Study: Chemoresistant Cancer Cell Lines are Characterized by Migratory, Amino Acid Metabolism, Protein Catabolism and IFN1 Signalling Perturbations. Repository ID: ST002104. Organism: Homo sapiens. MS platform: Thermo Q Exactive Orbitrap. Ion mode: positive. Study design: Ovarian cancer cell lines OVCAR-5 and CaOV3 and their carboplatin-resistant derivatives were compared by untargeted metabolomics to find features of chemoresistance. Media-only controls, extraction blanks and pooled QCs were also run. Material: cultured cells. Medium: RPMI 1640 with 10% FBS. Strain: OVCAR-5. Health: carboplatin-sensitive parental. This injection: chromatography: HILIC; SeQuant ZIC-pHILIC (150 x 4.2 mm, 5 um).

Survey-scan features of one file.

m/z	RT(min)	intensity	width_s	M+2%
595.639	30.39	6.7e5	6	-
387.249	30.39	6.1e5	23	-
144.959	30.41	2.0e6	4	-
145.870	30.41	1.0e6	12	-
326.829	30.42	6.5e5	6	-
129.958	30.42	6.4e5	36	-
147.003	30.44	1.9e6	12	-
256.059	30.44	8.2e5	5	-
315.845	30.44	7.1e5	24	-
418.777	30.45	7.1e5	17	-
329.845	30.45	7.1e5	15	-
123.055	30.56	6.6e5	8	-
106.957	30.56	6.0e5	7	-
235.873	30.56	5.8e5	7	-
145.005	30.58	3.2e6	4	-
383.217	30.59	9.4e5	31	-
272.233	30.61	8.0e5	47	-
144.934	30.64	1.8e6	15	-
146.935	30.65	1.0e6	56	-
105.957	30.65	6.0e5	5	-
340.281	30.65	5.9e5	17	-
144.965	30.67	3.1e6	6	-
351.752	30.68	6.1e5	7	-
146.974	30.70	9.3e5	7	-
144.939	30.73	1.8e6	18	-
233.939	30.76	1.1e6	43	-
149.023	30.76	5.9e5	8	-
144.966	30.77	3.5e6	5	-
147.000	30.77	3.2e6	5	-
235.922	30.77	1.6e6	13	-
146.964	30.77	1.5e6	5	-
233.924	30.77	1.4e6	13	-
233.954	30.77	9.5e5	5	-
235.938	30.82	1.0e6	16	-
256.059	30.85	7.1e5	12	-
146.961	30.86	2.3e6	5	-
233.875	30.86	9.2e5	12	-
235.873	30.86	7.7e5	10	-
331.127	30.88	6.3e5	45	-
147.025	30.90	8.3e5	20	-
340.782	30.90	6.6e5	9	-
420.746	30.91	5.9e5	5	-
505.713	30.94	6.9e5	14	-
326.823	30.94	5.9e5	14	-
144.955	30.96	9.1e5	10	-
212.106	31.00	6.2e5	24	-
145.003	31.03	3.5e6	15	-
146.999	31.03	1.4e6	11	-
104.071	31.03	7.5e5	37	-
224.128	31.05	5.7e5	5	-
229.181	31.11	5.7e5	26	-
515.265	31.14	6.3e5	11	-
235.932	31.17	5.9e5	6	-
146.960	31.20	2.4e6	11	-
147.004	31.20	2.0e6	11	-
233.961	31.20	7.7e5	7	-
329.845	31.20	7.4e5	21	-
291.095	31.20	5.7e5	7	-
250.051	31.21	6.1e5	8	-
324.806	31.23	7.0e5	9	-
106.086	31.24	5.7e5	7	-
476.330	31.26	6.1e5	14	-
351.752	31.29	1.0e6	8	-
249.184	31.29	5.9e5	7	-
145.869	31.34	5.8e5	9	-
461.684	31.37	5.8e5	22	-
145.005	31.40	3.1e6	5	-
147.004	31.40	1.5e6	8	-
351.250	31.40	1.4e6	20	-
146.963	31.40	1.3e6	7	-
192.139	31.40	6.4e5	5	-
227.188	31.40	6.3e5	19	-
233.924	31.41	1.0e6	9	-
144.960	31.44	2.2e6	5	-
144.956	31.53	9.1e5	19	-
149.023	31.53	7.6e5	22	-
145.004	31.58	2.7e6	10	-
276.728	31.59	6.5e5	20	-
144.963	31.61	2.7e6	11	-
146.962	31.62	1.2e6	16	-
146.974	31.64	8.1e5	12	-
145.011	31.65	9.3e5	10	-
226.913	31.65	8.1e5	11	-
233.934	31.67	7.9e5	10	-
326.823	31.70	6.2e5	7	-
144.959	31.75	2.3e6	7	-
147.000	31.75	1.4e6	8	-
146.957	31.75	9.7e5	5	-
146.935	31.76	7.1e5	8	-
340.281	31.76	6.4e5	5	-
227.187	31.78	6.3e5	10	-
146.963	31.79	1.1e6	8	-
145.002	31.84	3.4e6	13	-
